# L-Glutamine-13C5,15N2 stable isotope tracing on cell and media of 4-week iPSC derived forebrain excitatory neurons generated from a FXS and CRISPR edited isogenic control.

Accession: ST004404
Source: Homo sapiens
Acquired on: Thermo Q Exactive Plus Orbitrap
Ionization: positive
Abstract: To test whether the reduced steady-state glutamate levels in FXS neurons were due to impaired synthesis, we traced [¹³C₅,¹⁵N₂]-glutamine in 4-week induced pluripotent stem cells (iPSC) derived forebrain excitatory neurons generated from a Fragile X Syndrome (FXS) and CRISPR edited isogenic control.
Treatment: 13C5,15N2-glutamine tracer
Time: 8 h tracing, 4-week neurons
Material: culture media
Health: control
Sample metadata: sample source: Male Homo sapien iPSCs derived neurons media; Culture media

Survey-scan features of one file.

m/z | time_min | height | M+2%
168.077 | 7.23 | 4.1e5 | -
224.112 | 7.23 | 2.0e5 | -
213.094 | 7.23 | 1.2e5 | -
173.021 | 7.23 | 7.7e4 | -
85.029 | 7.23 | 6.7e4 | -
294.118 | 7.23 | 6.0e4 | -
254.069 | 7.23 | 5.8e4 | -
313.108 | 7.23 | 3.8e4 | -
241.032 | 7.23 | 3.7e4 | -
127.039 | 7.23 | 3.6e4 | -
237.164 | 7.23 | 3.5e4 | -
161.165 | 7.23 | 3.2e4 | -
192.138 | 7.26 | 2.8e4 | -
287.060 | 7.28 | 2.2e5 | -
212.085 | 7.28 | 1.8e5 | -
156.984 | 7.28 | 1.5e5 | -
105.045 | 7.28 | 1.0e5 | -
200.962 | 7.28 | 4.0e4 | -
88.113 | 7.30 | 5.0e5 | -
262.128 | 7.30 | 3.7e5 | 17
179.041 | 7.30 | 2.7e5 | -
719.058 | 7.30 | 2.3e5 | -
308.091 | 7.30 | 1.8e5 | -
283.050 | 7.30 | 1.8e5 | -
607.060 | 7.30 | 6.6e4 | -
286.064 | 7.30 | 6.4e4 | -
266.142 | 7.30 | 6.3e4 | -
381.150 | 7.30 | 5.8e4 | -
251.039 | 7.30 | 5.7e4 | -
554.057 | 7.30 | 5.5e4 | -
552.060 | 7.30 | 5.3e4 | -
401.159 | 7.30 | 5.3e4 | -
322.107 | 7.30 | 4.2e4 | -
104.037 | 7.30 | 3.5e4 | -
338.050 | 7.33 | 7.0e5 | -
340.047 | 7.33 | 5.9e5 | -
446.054 | 7.33 | 4.8e5 | -
709.073 | 7.33 | 4.7e5 | -
717.061 | 7.33 | 4.6e5 | -
499.057 | 7.33 | 4.2e5 | -
